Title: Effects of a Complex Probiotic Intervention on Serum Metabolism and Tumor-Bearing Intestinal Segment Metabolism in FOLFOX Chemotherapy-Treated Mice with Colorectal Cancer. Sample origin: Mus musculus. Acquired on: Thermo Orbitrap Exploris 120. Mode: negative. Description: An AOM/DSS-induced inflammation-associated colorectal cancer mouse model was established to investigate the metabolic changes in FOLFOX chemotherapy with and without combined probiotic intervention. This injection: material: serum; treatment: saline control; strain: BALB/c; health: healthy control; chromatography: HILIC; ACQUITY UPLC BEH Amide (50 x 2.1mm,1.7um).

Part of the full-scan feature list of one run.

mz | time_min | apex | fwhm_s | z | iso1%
404.103 | 3.54 | 1.1e5 | 3 | - | -
393.083 | 3.54 | 5.5e4 | 5 | - | -
653.423 | 3.54 | 2.7e4 | 5 | - | -
585.935 | 3.54 | 2.1e4 | 6 | - | -
290.019 | 3.55 | 8.8e5 | 3 | - | -
659.920 | 3.55 | 2.1e4 | 6 | - | -
259.129 | 3.55 | 1.9e4 | 7 | - | -
148.970 | 3.57 | 7.4e4 | 18 | - | -
614.929 | 3.57 | 3.8e4 | 12 | - | -
99.006 | 3.58 | 4.3e5 | 5 | - | -
215.092 | 3.58 | 3.1e4 | 2 | - | -
647.941 | 3.58 | 2.0e4 | 9 | - | -
495.964 | 3.59 | 3.2e4 | 14 | - | -
654.920 | 3.59 | 2.6e4 | 9 | - | -
630.902 | 3.59 | 1.9e4 | 11 | - | -
638.890 | 3.59 | 1.9e4 | 9 | - | -
225.064 | 3.60 | 1.7e5 | 3 | - | -
299.100 | 3.60 | 1.5e5 | 3 | - | -
224.023 | 3.60 | 1.2e5 | 3 | - | -
971.484 | 3.60 | 4.6e4 | 3 | 2 | 85
217.119 | 3.60 | 4.5e4 | 3 | - | -
970.479 | 3.60 | 4.5e4 | 3 | - | -
162.939 | 3.60 | 3.4e4 | 13 | - | -
572.917 | 3.60 | 2.1e4 | 9 | - | -
466.953 | 3.62 | 4.0e4 | 15 | - | -
577.969 | 3.62 | 3.1e4 | 10 | - | -
173.009 | 3.62 | 3.0e4 | 2 | - | -
532.926 | 3.62 | 2.4e4 | 5 | - | -
102.056 | 3.63 | 6.8e4 | 4 | - | -
108.093 | 3.63 | 5.1e4 | 3 | - | -
159.066 | 3.63 | 3.4e4 | 3 | - | -
696.929 | 3.63 | 3.1e4 | 13 | - | -
524.994 | 3.63 | 2.4e4 | 12 | - | -
712.963 | 3.63 | 2.3e4 | 9 | - | -
105.038 | 3.64 | 2.1e4 | 3 | - | -
337.094 | 3.66 | 2.1e5 | 3 | - | -
150.031 | 3.66 | 6.1e4 | 5 | - | -
165.005 | 3.67 | 4.9e4 | 4 | - | -
345.068 | 3.67 | 4.5e4 | 4 | - | -
187.061 | 3.67 | 2.1e4 | 5 | - | -
743.043 | 3.68 | 3.3e4 | 5 | - | -
765.024 | 3.68 | 2.0e4 | 5 | - | -
115.003 | 3.70 | 2.9e5 | 2 | - | -
661.040 | 3.70 | 6.6e4 | 5 | - | -
683.022 | 3.70 | 4.6e4 | 5 | - | -
313.930 | 3.70 | 4.4e4 | 11 | - | -
555.076 | 3.70 | 4.3e4 | 5 | - | -
601.019 | 3.70 | 4.3e4 | 5 | - | -
497.035 | 3.70 | 2.8e4 | 5 | - | -
747.087 | 3.70 | 2.5e4 | 3 | - | -
595.011 | 3.70 | 2.2e4 | 5 | - | -
437.014 | 3.70 | 2.0e4 | 4 | - | -
118.051 | 3.71 | 2.9e5 | 13 | - | -
413.052 | 3.71 | 1.0e5 | 5 | - | -
495.055 | 3.71 | 8.3e4 | 5 | 1 | 14
249.046 | 3.71 | 7.5e4 | 5 | - | -
473.073 | 3.71 | 7.0e4 | 5 | - | -
579.037 | 3.71 | 6.4e4 | 5 | 1 | 27
391.070 | 3.71 | 6.3e4 | 10 | - | -
331.049 | 3.71 | 6.1e4 | 5 | - | -
577.058 | 3.71 | 4.7e4 | 5 | - | -
477.118 | 3.71 | 3.7e4 | 3 | - | -
309.067 | 3.71 | 3.5e4 | 5 | - | -
559.121 | 3.71 | 3.3e4 | 4 | - | -
371.042 | 3.71 | 3.1e4 | 5 | - | -
519.016 | 3.71 | 3.1e4 | 5 | - | -
637.079 | 3.71 | 2.7e4 | 5 | - | -
499.100 | 3.71 | 2.6e4 | 5 | - | -
581.103 | 3.71 | 2.5e4 | 4 | - | -
453.045 | 3.71 | 2.2e4 | 5 | - | -
663.105 | 3.71 | 2.2e4 | 3 | - | -
593.032 | 3.71 | 2.2e4 | 4 | - | -
395.115 | 3.72 | 2.4e4 | 3 | - | -
215.032 | 3.73 | 1.2e5 | 3 | - | -
487.176 | 3.73 | 8.3e4 | 4 | - | -
481.007 | 3.73 | 6.0e4 | 5 | - | -
668.088 | 3.73 | 5.4e4 | 5 | - | -
305.067 | 3.73 | 5.1e4 | 3 | - | -
266.999 | 3.73 | 2.4e4 | 6 | - | -
298.113 | 3.75 | 9.9e5 | 3 | 1 | 10
284.098 | 3.75 | 8.7e5 | 3 | - | -
127.051 | 3.75 | 5.7e5 | 3 | - | -
182.022 | 3.75 | 5.6e5 | 3 | - | -
164.038 | 3.75 | 3.0e5 | 3 | - | -
655.220 | 3.75 | 2.8e5 | 2 | - | -
135.029 | 3.75 | 2.7e5 | 4 | - | -
128.035 | 3.75 | 1.9e5 | 3 | - | -
154.062 | 3.75 | 1.7e5 | 4 | - | -
480.122 | 3.75 | 1.6e5 | 3 | 1 | 18
344.101 | 3.75 | 1.6e5 | 2 | - | -
274.990 | 3.75 | 1.6e5 | 3 | - | -
399.004 | 3.75 | 1.1e5 | 4 | - | -
679.180 | 3.75 | 1.1e5 | 3 | - | -
173.092 | 3.75 | 1.1e5 | 3 | - | -
739.201 | 3.75 | 1.1e5 | 3 | 1 | 53
146.059 | 3.75 | 1.0e5 | 3 | - | -
218.139 | 3.75 | 1.0e5 | 3 | - | -
165.040 | 3.75 | 9.9e4 | 4 | - | -
367.104 | 3.75 | 9.6e4 | 3 | - | -
759.205 | 3.75 | 8.9e4 | 3 | - | -
339.056 | 3.75 | 8.9e4 | 3 | - | -
241.216 | 3.75 | 8.7e4 | 6 | - | -
761.182 | 3.75 | 8.6e4 | 3 | - | -
129.019 | 3.75 | 8.5e4 | 3 | - | -
200.032 | 3.75 | 8.3e4 | 3 | - | -
162.048 | 3.75 | 8.1e4 | 6 | - | -
317.001 | 3.75 | 8.0e4 | 4 | - | -
484.166 | 3.75 | 7.9e4 | 3 | - | -
236.105 | 3.75 | 7.8e4 | 4 | - | -
71.014 | 3.75 | 7.2e4 | 3 | - | -
125.899 | 3.75 | 7.0e4 | 4 | - | -
151.061 | 3.75 | 6.5e4 | 5 | - | -
98.024 | 3.75 | 6.4e4 | 4 | - | -
420.102 | 3.75 | 6.2e4 | 3 | - | -
574.104 | 3.75 | 6.1e4 | 3 | - | -
566.170 | 3.75 | 5.8e4 | 4 | - | -
586.085 | 3.75 | 5.8e4 | 4 | - | -
843.187 | 3.75 | 5.3e4 | 3 | - | -
203.103 | 3.75 | 4.9e4 | 4 | - | -
163.024 | 3.75 | 4.7e4 | 5 | - | -
202.071 | 3.75 | 4.2e4 | 3 | - | -
142.998 | 3.75 | 3.9e4 | 4 | - | -
159.029 | 3.75 | 3.8e4 | 4 | - | -
283.029 | 3.75 | 3.7e4 | 4 | - | -
105.019 | 3.75 | 3.5e4 | 3 | - | -
256.980 | 3.75 | 3.2e4 | 3 | - | -
160.061 | 3.75 | 3.1e4 | 5 | - | -
191.055 | 3.75 | 3.1e4 | 5 | - | -
245.113 | 3.75 | 2.9e4 | 4 | - | -
136.991 | 3.75 | 2.7e4 | 7 | - | -
149.944 | 3.75 | 2.7e4 | 6 | - | -
338.983 | 3.75 | 2.6e4 | 4 | - | -
333.062 | 3.75 | 2.5e4 | 4 | - | -
116.035 | 3.75 | 2.5e4 | 5 | - | -
331.125 | 3.75 | 2.4e4 | 4 | - | -
202.026 | 3.75 | 2.1e4 | 10 | - | -
156.005 | 3.75 | 2.1e4 | 7 | - | -
257.938 | 3.75 | 2.1e4 | 9 | - | -
573.218 | 3.76 | 1.6e6 | 2 | - | -
171.006 | 3.76 | 1.5e6 | 3 | 1 | 3
318.095 | 3.76 | 1.4e6 | 3 | - | -
313.112 | 3.76 | 1.3e6 | 4 | 1 | 11
302.100 | 3.76 | 1.1e6 | 3 | 1 | 10
256.094 | 3.76 | 1.0e6 | 3 | 1 | 8
428.108 | 3.76 | 1.0e6 | 3 | - | -
210.053 | 3.76 | 8.8e5 | 3 | 1 | 7
73.029 | 3.76 | 8.2e5 | 3 | - | -
402.163 | 3.76 | 8.0e5 | 3 | 1 | 14
272.085 | 3.76 | 7.8e5 | 3 | 1 | 8
131.046 | 3.76 | 5.2e5 | 3 | - | -
253.008 | 3.76 | 5.1e5 | 3 | 1 | 6
286.101 | 3.76 | 4.9e5 | 3 | - | -
319.089 | 3.76 | 4.8e5 | 3 | 1 | 11
228.063 | 3.76 | 4.6e5 | 3 | - | -
197.021 | 3.76 | 4.5e5 | 3 | - | -
398.119 | 3.76 | 4.3e5 | 3 | 1 | 17
280.235 | 3.76 | 4.3e5 | 28 | - | -
303.232 | 3.76 | 4.1e5 | 27 | - | -
282.251 | 3.76 | 3.7e5 | 8 | 1 | 15
595.199 | 3.76 | 3.6e5 | 3 | - | -
99.008 | 3.76 | 3.2e5 | 3 | - | -
187.108 | 3.76 | 3.0e5 | 3 | - | -
227.064 | 3.76 | 2.7e5 | 9 | - | -
195.050 | 3.76 | 2.5e5 | 3 | - | -
103.003 | 3.76 | 2.4e5 | 5 | - | -
74.024 | 3.76 | 2.2e5 | 3 | - | -
219.175 | 3.76 | 2.2e5 | 5 | 1 | 16
77.054 | 3.76 | 2.1e5 | 2 | - | -
192.987 | 3.76 | 1.9e5 | 3 | - | -
374.121 | 3.76 | 1.9e5 | 2 | - | -
103.040 | 3.76 | 1.9e5 | 5 | - | -
167.043 | 3.76 | 1.8e5 | 6 | - | -
659.265 | 3.76 | 1.8e5 | 3 | - | -
677.202 | 3.76 | 1.8e5 | 3 | - | -
657.199 | 3.76 | 1.6e5 | 3 | - | -
257.042 | 3.76 | 1.4e5 | 3 | - | -
112.051 | 3.76 | 1.3e5 | 5 | - | -
123.902 | 3.76 | 1.3e5 | 6 | - | -
78.959 | 3.76 | 1.3e5 | 3 | - | -
88.040 | 3.76 | 1.3e5 | 4 | - | -
112.985 | 3.76 | 1.2e5 | 4 | - | -
284.089 | 3.76 | 1.2e5 | 3 | - | -
113.024 | 3.76 | 1.2e5 | 4 | - | -
559.202 | 3.76 | 1.1e5 | 3 | - | -
133.014 | 3.76 | 1.1e5 | 4 | - | -
737.223 | 3.76 | 1.1e5 | 3 | - | -
231.059 | 3.76 | 1.0e5 | 3 | - | -
168.077 | 3.76 | 1.0e5 | 3 | - | -
245.074 | 3.76 | 9.9e4 | 3 | - | -
741.268 | 3.76 | 9.7e4 | 3 | - | -
279.024 | 3.76 | 9.4e4 | 3 | - | -
94.980 | 3.76 | 9.4e4 | 4 | - | -
78.957 | 3.76 | 9.4e4 | 3 | - | -
338.097 | 3.76 | 9.2e4 | 3 | - | -
124.040 | 3.76 | 8.8e4 | 6 | - | -
224.068 | 3.76 | 8.3e4 | 3 | - | -
102.027 | 3.76 | 8.1e4 | 3 | - | -
120.038 | 3.76 | 8.0e4 | 3 | - | -
227.201 | 3.76 | 7.4e4 | 6 | - | -
113.035 | 3.76 | 7.0e4 | 3 | - | -
